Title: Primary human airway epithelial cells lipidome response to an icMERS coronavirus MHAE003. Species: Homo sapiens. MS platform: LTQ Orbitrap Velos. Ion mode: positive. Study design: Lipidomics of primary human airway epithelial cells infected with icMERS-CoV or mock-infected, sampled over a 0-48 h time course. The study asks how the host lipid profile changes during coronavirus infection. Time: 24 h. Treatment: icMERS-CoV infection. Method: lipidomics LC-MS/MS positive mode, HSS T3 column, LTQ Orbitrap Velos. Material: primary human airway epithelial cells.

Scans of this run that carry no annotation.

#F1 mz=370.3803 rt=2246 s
vs (above 50% of base peak): m/z 116.9676 / 195.0353
m (5-20%): m/z 268.9487
w (below 5%): m/z 95.0852 / 118.9832 / 134.9781 / 159.0143 / 184.8552 / 192.8967 / 310.9958 / 352.3919 / 353.3609

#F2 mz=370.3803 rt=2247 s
vs (above 50% of base peak): m/z 353.3387
s (20-50%): m/z 259.1945 / 329.0374 / 355.1284
m (5-20%): m/z 124.1526 / 129.0531 / 147.0494 / 195.0617 / 203.1998 / 241.1386 / 287.2138 / 295.0127 / 311.2563 / 315.3194 / 335.3775 / 354.1619
w (below 5%): m/z 268.8906 / 336.4025

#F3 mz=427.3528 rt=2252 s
vs (above 50% of base peak): m/z 269.3086 / 327.2755 / 409.3987
s (20-50%): m/z 211.2487 / 301.3210 / 370.3877 / 371.2886
m (5-20%): m/z 129.0414 / 183.1615 / 185.1774 / 287.2788 / 300.3669 / 315.3515 / 345.2820 / 367.3430 / 397.4703 / 408.4437 / 410.4686

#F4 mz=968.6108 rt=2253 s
vs (above 50% of base peak): m/z 950.7351
s (20-50%): m/z 464.5018
m (5-20%): m/z 482.5568 / 788.6174 / 806.7031 / 951.6587
w (below 5%): m/z 227.2750 / 264.3055 / 612.4565 / 626.6144 / 849.7462 / 876.7294 / 881.7329 / 883.5450 / 910.7778

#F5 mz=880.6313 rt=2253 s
vs (above 50% of base peak): m/z 227.1999
m (5-20%): m/z 171.1375 / 283.2624
w (below 5%): m/z 111.0439

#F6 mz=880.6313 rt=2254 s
vs (above 50% of base peak): m/z 227.2059
m (5-20%): m/z 283.2406 / 863.7738
w (below 5%): m/z 228.0163 / 862.9589

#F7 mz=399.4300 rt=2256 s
vs (above 50% of base peak): m/z 299.1839 / 381.3753
m (5-20%): m/z 199.1614 / 255.2798 / 273.2580 / 300.0898 / 339.3984 / 343.3308 / 382.3773
w (below 5%): m/z 129.0372 / 231.1392 / 311.3793 / 341.2254

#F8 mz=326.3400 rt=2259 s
vs (above 50% of base peak): m/z 284.1414 / 308.3229
s (20-50%): m/z 267.2807 / 270.3214 / 298.3389 / 309.2521
m (5-20%): m/z 111.1245 / 138.1661 / 183.1363 / 228.2373 / 252.2267 / 254.2328 / 266.2747 / 268.2555 / 269.1760 / 282.1992 / 290.3559 / 291.2974

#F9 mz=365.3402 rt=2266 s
vs (above 50% of base peak): m/z 109.1009 / 113.0594 / 123.1165 / 137.1320 / 151.1477
s (20-50%): m/z 95.0853 / 97.1010 / 111.1165 / 123.0801 / 127.0750 / 137.0957 / 141.0905 / 151.1113 / 155.1062 / 165.1633 / 179.1425 / 294.2786 / 347.3283

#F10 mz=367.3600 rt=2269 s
vs (above 50% of base peak): m/z 349.3614
s (20-50%): m/z 191.1636 / 331.3381
m (5-20%): m/z 95.1010 / 97.0681 / 109.0784 / 111.1057 / 123.0859 / 125.1503 / 137.1093 / 149.1352 / 151.1167 / 163.0976 / 177.2049 / 205.2253 / 291.3577 / 309.2902 / 311.3195

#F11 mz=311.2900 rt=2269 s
vs (above 50% of base peak): m/z 293.2920
s (20-50%): m/z 275.3373
m (5-20%): m/z 185.1472 / 199.2202 / 227.2627 / 251.2520 / 255.3194
w (below 5%): m/z 109.1243 / 121.1474 / 123.1287 / 139.1556 / 165.1872 / 171.1901 / 193.2262 / 195.2461 / 252.2941 / 253.2687 / 269.3220

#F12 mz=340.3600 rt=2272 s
vs (above 50% of base peak): m/z 312.3439
m (5-20%): m/z 242.2280 / 296.3280 / 310.3711 / 322.2933 / 323.3048
w (below 5%): m/z 304.3170

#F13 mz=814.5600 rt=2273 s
vs (above 50% of base peak): m/z 629.6986 / 796.6277 / 814.5532
s (20-50%): m/z 184.0934 / 755.6279 / 780.7937
m (5-20%): m/z 607.8790 / 660.5798 / 673.5782 / 712.6871 / 716.7384 / 727.7343 / 729.6031 / 754.5577 / 756.6705 / 770.9287 / 778.7692 / 797.5925

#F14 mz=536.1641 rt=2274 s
vs (above 50% of base peak): m/z 281.0502 / 299.0607
s (20-50%): m/z 149.0444 / 167.0548 / 344.9754 / 415.0351
m (5-20%): m/z 221.0836 / 223.0628 / 239.0939 / 341.0164 / 359.0274
w (below 5%): m/z 225.0423 / 355.0688 / 503.1064

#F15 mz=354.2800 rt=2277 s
vs (above 50% of base peak): m/z 103.1014 / 175.0954
s (20-50%): m/z 337.2971
m (5-20%): m/z 296.3603
w (below 5%): m/z 115.1433 / 239.1141 / 294.3185 / 295.3232 / 319.3596 / 323.3903 / 326.3194 / 335.3867

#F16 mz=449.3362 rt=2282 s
vs (above 50% of base peak): m/z 431.4087
m (5-20%): m/z 123.0762 / 151.1423 / 389.3813 / 391.4415 / 405.3158 / 413.4775 / 432.3881
w (below 5%): m/z 137.0654 / 165.1720 / 179.2171 / 371.3490 / 375.3689 / 377.4210 / 390.2723 / 393.3894 / 407.2874 / 417.4747

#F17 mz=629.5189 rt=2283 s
vs (above 50% of base peak): m/z 517.4700
s (20-50%): m/z 431.3911
m (5-20%): m/z 475.4765 / 487.4900 / 518.1091 / 543.5111 / 612.6052
w (below 5%): m/z 364.3012 / 461.3454 / 599.7250 / 611.5134

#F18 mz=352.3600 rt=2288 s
vs (above 50% of base peak): m/z 334.3107
s (20-50%): m/z 212.1735 / 226.1667 / 240.2263 / 254.2577 / 268.2573 / 282.2882 / 296.3130
m (5-20%): m/z 111.1472 / 156.1991 / 170.1831 / 184.1893 / 198.1712 / 267.2656 / 294.2775 / 310.3595 / 316.3457 / 335.2786

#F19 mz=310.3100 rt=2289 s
vs (above 50% of base peak): m/z 213.1039 / 292.2416
s (20-50%): m/z 250.2712 / 254.2821 / 293.2365
m (5-20%): m/z 128.0789 / 152.1853 / 165.1010 / 181.2220 / 198.2079 / 208.1952 / 218.2593 / 253.3207 / 264.0957 / 268.2183 / 275.2734 / 280.3447 / 302.0486

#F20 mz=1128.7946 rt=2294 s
vs (above 50% of base peak): m/z 255.1669
s (20-50%): m/z 1111.8684
m (5-20%): m/z 227.2212
w (below 5%): m/z 255.9069 / 271.1924 / 299.1818 / 359.3132 / 387.3922 / 647.6246 / 857.8188 / 885.7034 / 1111.1040

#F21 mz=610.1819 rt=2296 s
vs (above 50% of base peak): m/z 355.0686
s (20-50%): m/z 221.0835 / 239.0939 / 285.0085 / 299.0605
m (5-20%): m/z 149.0443 / 167.0548 / 281.0500 / 344.9751 / 400.9829 / 415.0351 / 418.9937
w (below 5%): m/z 225.0418 / 268.9776 / 373.0791 / 486.4262

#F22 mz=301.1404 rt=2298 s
vs (above 50% of base peak): m/z 301.1404
w (below 5%): m/z 140.1432 / 240.2313 / 244.1796 / 245.0765 / 272.2586 / 282.2785 / 282.3150

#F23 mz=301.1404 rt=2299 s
vs (above 50% of base peak): m/z 283.2784
s (20-50%): m/z 240.2837 / 241.2513 / 244.2995 / 245.1928
m (5-20%): m/z 135.1074 / 140.1182 / 165.0932 / 175.1494 / 180.9897 / 185.0094 / 199.2504 / 201.1631 / 203.2515 / 205.2387 / 221.2617 / 227.2160 / 259.1887

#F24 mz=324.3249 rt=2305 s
vs (above 50% of base peak): m/z 306.3249 / 307.3726
s (20-50%): m/z 240.2944
m (5-20%): m/z 138.1160 / 168.2089 / 179.2092 / 207.7716 / 235.2631 / 236.2539 / 242.2698 / 252.2492 / 266.3125 / 267.2587 / 280.3163 / 283.2312 / 288.3466 / 315.3846
w (below 5%): m/z 265.3132

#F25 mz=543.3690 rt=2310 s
vs (above 50% of base peak): m/z 525.4852 / 526.4388
s (20-50%): m/z 483.2863 / 487.5100 / 524.5428
m (5-20%): m/z 341.3259 / 411.2434 / 426.6532 / 431.4793 / 458.2680 / 461.5327 / 467.3908 / 484.5035 / 485.5301 / 486.7841 / 507.8620 / 508.5228 / 513.1065

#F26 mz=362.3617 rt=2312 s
vs (above 50% of base peak): m/z 345.3582
m (5-20%): m/z 99.1272 / 113.1282 / 149.1683 / 218.2415 / 248.1436 / 251.1728 / 270.2935 / 300.2931 / 302.2948 / 303.2112 / 304.2842 / 305.2506 / 307.2606 / 319.2663 / 320.3330 / 321.3287 / 326.6821

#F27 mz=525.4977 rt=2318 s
vs (above 50% of base peak): m/z 507.4022
s (20-50%): m/z 465.3815 / 467.5518 / 508.4997
m (5-20%): m/z 253.3044 / 255.2988 / 393.4040 / 399.3314 / 403.4479 / 437.3706 / 441.2557 / 469.3528 / 479.5337 / 483.5316 / 489.4778 / 493.4665 / 495.5701 / 509.1438

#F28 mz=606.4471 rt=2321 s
vs (above 50% of base peak): m/z 588.5419
m (5-20%): m/z 184.0234 / 589.4998
w (below 5%): m/z 265.2764

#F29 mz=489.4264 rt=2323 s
vs (above 50% of base peak): m/z 471.4644
s (20-50%): m/z 431.4814 / 472.3775
m (5-20%): m/z 363.3816 / 415.6619 / 429.4267 / 433.3469 / 445.4201 / 453.4112 / 481.1537
w (below 5%): m/z 375.4236 / 401.1012 / 404.4012 / 413.4738 / 432.5146 / 443.5032 / 446.3936 / 454.3932

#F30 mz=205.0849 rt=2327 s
vs (above 50% of base peak): m/z 149.1141
s (20-50%): m/z 109.0561 / 147.1304 / 148.1243 / 187.0980 / 188.0563
m (5-20%): m/z 90.0565 / 134.1709 / 135.0520 / 145.1373 / 146.1114 / 177.1849
w (below 5%): m/z 123.0686 / 125.0713 / 127.0227 / 143.1077 / 162.1286 / 164.0916

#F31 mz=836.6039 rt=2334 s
vs (above 50% of base peak): m/z 227.1541
m (5-20%): m/z 777.6661 / 818.5575 / 819.6003
w (below 5%): m/z 283.2813 / 651.6155 / 734.5035 / 749.7152 / 759.5763

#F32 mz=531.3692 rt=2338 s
vs (above 50% of base peak): m/z 513.4882
s (20-50%): m/z 221.1176 / 473.4674 / 475.4156 / 512.5211 / 514.3612
m (5-20%): m/z 311.3883 / 371.2245 / 373.3461 / 419.3011 / 429.3477 / 431.7223 / 433.2937 / 455.5299 / 457.4721 / 458.4027 / 459.5603 / 471.3270

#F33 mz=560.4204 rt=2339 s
vs (above 50% of base peak): m/z 473.2981 / 542.4986
s (20-50%): m/z 541.5045 / 543.4431
m (5-20%): m/z 442.3465 / 475.1763 / 485.4256 / 486.5034 / 498.4892 / 500.4645 / 501.5153 / 502.5465 / 503.4071 / 504.3877 / 516.4566 / 525.6666 / 528.5825 / 551.6739

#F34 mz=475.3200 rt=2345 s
vs (above 50% of base peak): m/z 362.1949 / 363.1976 / 419.2602
m (5-20%): m/z 306.1335 / 307.1345 / 361.1899 / 418.2564 / 475.3233
w (below 5%): m/z 95.0852 / 137.1329 / 261.0353 / 314.1455 / 333.0347

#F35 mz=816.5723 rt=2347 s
vs (above 50% of base peak): m/z 631.7729 / 798.7034
m (5-20%): m/z 184.1372 / 390.4020 / 675.7206 / 702.6851 / 757.6417 / 780.8169 / 782.7423 / 799.8248
w (below 5%): m/z 626.6060 / 631.0321 / 670.3365 / 674.7240 / 676.6108 / 756.7985 / 764.8054 / 782.0928

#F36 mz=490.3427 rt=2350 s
vs (above 50% of base peak): m/z 109.1006 / 123.1163 / 473.4403
s (20-50%): m/z 95.0852 / 97.1007 / 106.8987 / 123.0796 / 137.1329 / 151.1477 / 169.8066 / 191.1779 / 193.0087 / 474.5634

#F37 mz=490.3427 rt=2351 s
vs (above 50% of base peak): m/z 473.5214
m (5-20%): m/z 333.3451 / 431.5059 / 433.3790 / 435.3898 / 445.5439 / 449.4361 / 472.4896 / 474.4394
w (below 5%): m/z 255.2794 / 279.2530 / 391.4615 / 393.3715 / 403.3332 / 415.4460 / 417.3626 / 459.5511 / 483.0435

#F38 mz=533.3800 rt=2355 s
vs (above 50% of base peak): m/z 473.5197 / 474.4085
s (20-50%): m/z 515.5334
m (5-20%): m/z 459.4259 / 475.5113 / 514.8373
w (below 5%): m/z 392.1388 / 445.5023 / 476.4894 / 477.4188 / 487.6536 / 488.7971 / 497.5790 / 505.4505 / 516.4943 / 524.7413

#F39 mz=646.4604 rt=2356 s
vs (above 50% of base peak): m/z 174.1256 / 628.5215
s (20-50%): m/z 156.0868
m (5-20%): m/z 541.5517 / 548.6051 / 629.5032
w (below 5%): m/z 184.1778 / 363.4180 / 473.4956 / 561.5289 / 586.3173 / 588.4782 / 590.9315 / 627.3809

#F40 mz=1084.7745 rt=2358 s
vs (above 50% of base peak): m/z 255.1956
s (20-50%): m/z 227.1665 / 1067.8898
m (5-20%): m/z 255.8491
w (below 5%): m/z 271.3002 / 299.3137 / 359.2895 / 387.3571 / 813.6661

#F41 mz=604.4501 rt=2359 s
vs (above 50% of base peak): m/z 132.1243 / 586.6850
s (20-50%): m/z 587.6302
m (5-20%): m/z 390.4703 / 473.5202 / 492.4781 / 519.2311 / 529.6246 / 541.5493 / 544.7893 / 548.4822
w (below 5%): m/z 491.4742 / 532.9548 / 546.5489 / 549.5084 / 568.4923 / 569.5779 / 585.5953

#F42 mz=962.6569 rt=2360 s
vs (above 50% of base peak): m/z 699.7878 / 944.6528 / 945.7643
s (20-50%): m/z 287.1528 / 681.6518 / 744.5311 / 795.7308 / 902.8063 / 904.9005 / 926.7607 / 928.7286 / 946.8508
m (5-20%): m/z 757.5923 / 774.9912 / 789.6556 / 844.8269 / 877.6124 / 927.6268

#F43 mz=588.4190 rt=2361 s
vs (above 50% of base peak): m/z 473.4019 / 530.4305 / 570.4696 / 571.3821
s (20-50%): m/z 528.2397 / 552.2769 / 569.4416
m (5-20%): m/z 305.2626 / 474.4295 / 486.3741 / 490.5024 / 503.3518 / 504.4565 / 529.4833 / 532.4020 / 544.5086 / 545.5004 / 546.4034

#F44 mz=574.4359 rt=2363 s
vs (above 50% of base peak): m/z 473.4082 / 474.4095 / 475.4959
s (20-50%): m/z 516.4864 / 555.5027 / 556.6201 / 557.4783
m (5-20%): m/z 227.1878 / 386.3916 / 419.3973 / 431.4040 / 514.3171 / 515.5462 / 517.4747 / 518.4821 / 530.0068 / 539.4434 / 565.3961

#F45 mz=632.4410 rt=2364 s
vs (above 50% of base peak): m/z 184.0726 / 545.3555
s (20-50%): m/z 104.1066 / 142.1220 / 207.9965 / 425.3970 / 527.3478
m (5-20%): m/z 120.9642 / 160.1321 / 361.1795
w (below 5%): m/z 103.1412 / 106.9053 / 308.8848 / 309.1501 / 381.1645 / 417.2505 / 499.7875 / 614.4669

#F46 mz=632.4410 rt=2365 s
vs (above 50% of base peak): m/z 614.5082
s (20-50%): m/z 142.0900 / 160.1007 / 527.4642 / 545.4822
m (5-20%): m/z 519.6033 / 613.8636 / 615.4171
w (below 5%): m/z 184.1300 / 207.9703 / 425.4619 / 473.3764 / 477.5204 / 491.5694 / 520.6070 / 573.4817 / 574.5756 / 597.3937

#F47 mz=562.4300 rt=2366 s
vs (above 50% of base peak): m/z 467.1405
s (20-50%): m/z 544.5187
m (5-20%): m/z 328.9793 / 390.2805 / 475.3624 / 476.4377 / 484.2667 / 502.4908 / 504.5276 / 543.5669 / 545.3807
w (below 5%): m/z 284.3171 / 473.5268 / 474.4442 / 477.4071 / 501.5430 / 505.5448 / 506.2279

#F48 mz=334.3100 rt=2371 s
vs (above 50% of base peak): m/z 316.3225
s (20-50%): m/z 232.2491 / 292.2599 / 317.2688
m (5-20%): m/z 97.1148 / 115.0823 / 123.1248 / 151.1932 / 165.1238 / 167.1360 / 177.2188 / 236.2292 / 246.2964 / 249.0953 / 274.2155 / 276.1564 / 290.1409 / 299.1874

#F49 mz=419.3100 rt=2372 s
vs (above 50% of base peak): m/z 127.0993 / 275.1338 / 293.2045 / 363.2475
s (20-50%): m/z 148.9857 / 167.0211 / 362.2355 / 401.4068
m (5-20%): m/z 85.0970 / 265.3315 / 361.3727
w (below 5%): m/z 141.1853 / 151.1255 / 261.2285 / 359.2100 / 373.4213 / 383.3211 / 402.3312

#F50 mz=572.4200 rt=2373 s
vs (above 50% of base peak): m/z 473.3320 / 514.4404
m (5-20%): m/z 311.2363 / 554.5001 / 555.4383
w (below 5%): m/z 312.2098 / 417.3590 / 474.1792 / 512.4073 / 516.4078 / 537.5212 / 553.6349 / 563.3660

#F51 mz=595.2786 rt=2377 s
vs (above 50% of base peak): m/z 578.3448
s (20-50%): m/z 239.2084 / 322.0299 / 577.6318
m (5-20%): m/z 576.5795
w (below 5%): m/z 535.3021 / 537.5211 / 539.3655

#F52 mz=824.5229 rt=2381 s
vs (above 50% of base peak): m/z 765.6505 / 806.6799
s (20-50%): m/z 184.0745 / 639.5936 / 764.9125 / 807.6512
m (5-20%): m/z 255.2506 / 283.2706 / 284.3104 / 286.9638 / 558.6460 / 641.5941 / 683.7074 / 737.5024 / 760.0559 / 766.8088 / 778.6334 / 781.6000

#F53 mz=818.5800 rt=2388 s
vs (above 50% of base peak): m/z 800.6688
s (20-50%): m/z 633.7104 / 704.6764
m (5-20%): m/z 184.1276 / 677.7511 / 678.5907 / 692.5566 / 759.6886 / 775.7072 / 782.5938 / 784.8043 / 801.5508
w (below 5%): m/z 484.4368 / 690.6588 / 731.6317 / 743.1376 / 757.5831 / 758.6697

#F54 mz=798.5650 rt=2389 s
vs (above 50% of base peak): m/z 184.0384 / 780.6875
m (5-20%): m/z 739.6213
w (below 5%): m/z 184.8156 / 390.3146 / 516.3995 / 522.4849 / 613.6368 / 615.5944 / 657.6396 / 762.6249 / 764.6849 / 781.7122

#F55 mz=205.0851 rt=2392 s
vs (above 50% of base peak): m/z 148.9708
s (20-50%): m/z 135.1437 / 163.0219 / 164.0270 / 187.1333
m (5-20%): m/z 104.1289 / 109.0663 / 121.0878 / 145.1049 / 146.9420 / 188.1511
w (below 5%): m/z 96.0493 / 117.0957 / 133.0580 / 177.1764

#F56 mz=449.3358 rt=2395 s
vs (above 50% of base peak): m/z 431.4074
m (5-20%): m/z 123.1275 / 389.3491 / 391.3521 / 393.2420 / 405.4953 / 413.4922 / 432.3976
w (below 5%): m/z 109.1134 / 121.1094 / 179.1523 / 207.2288 / 267.2081 / 309.2997 / 323.3600 / 335.2153 / 403.4340 / 421.4219

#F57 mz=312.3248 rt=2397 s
vs (above 50% of base peak): m/z 284.2897 / 294.3375
s (20-50%): m/z 252.2981 / 277.3087 / 295.3567
m (5-20%): m/z 81.1053 / 88.1096 / 121.1240 / 139.1687 / 171.1561 / 172.2237 / 202.1633 / 209.2051 / 227.1837 / 243.2093 / 253.1998 / 254.2580 / 276.2784

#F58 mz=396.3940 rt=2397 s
vs (above 50% of base peak): m/z 350.3931 / 379.4466
s (20-50%): m/z 338.3969 / 354.4026 / 364.3904
m (5-20%): m/z 112.1145 / 113.1196 / 130.1421 / 149.1400 / 151.0241 / 155.1202 / 165.1703 / 214.2651 / 233.2703 / 285.2249 / 308.3265 / 310.2500 / 321.1488

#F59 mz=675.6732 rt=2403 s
vs (above 50% of base peak): m/z 184.0726
s (20-50%): m/z 185.0763
w (below 5%): m/z 129.0754 / 138.1266 / 139.1304 / 182.9445 / 186.0773 / 186.8284 / 279.2605 / 299.7010 / 356.3535 / 365.4368 / 392.1994 / 445.7031 / 505.1715 / 562.4251 / 589.3137 / 615.5368

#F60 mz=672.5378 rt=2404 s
vs (above 50% of base peak): m/z 560.4897
s (20-50%): m/z 475.4908 / 612.6233
m (5-20%): m/z 501.5073 / 561.2396 / 613.5197
w (below 5%): m/z 138.0677 / 363.3250 / 500.5145 / 518.5193 / 527.6299 / 556.5714 / 597.6224 / 657.6378
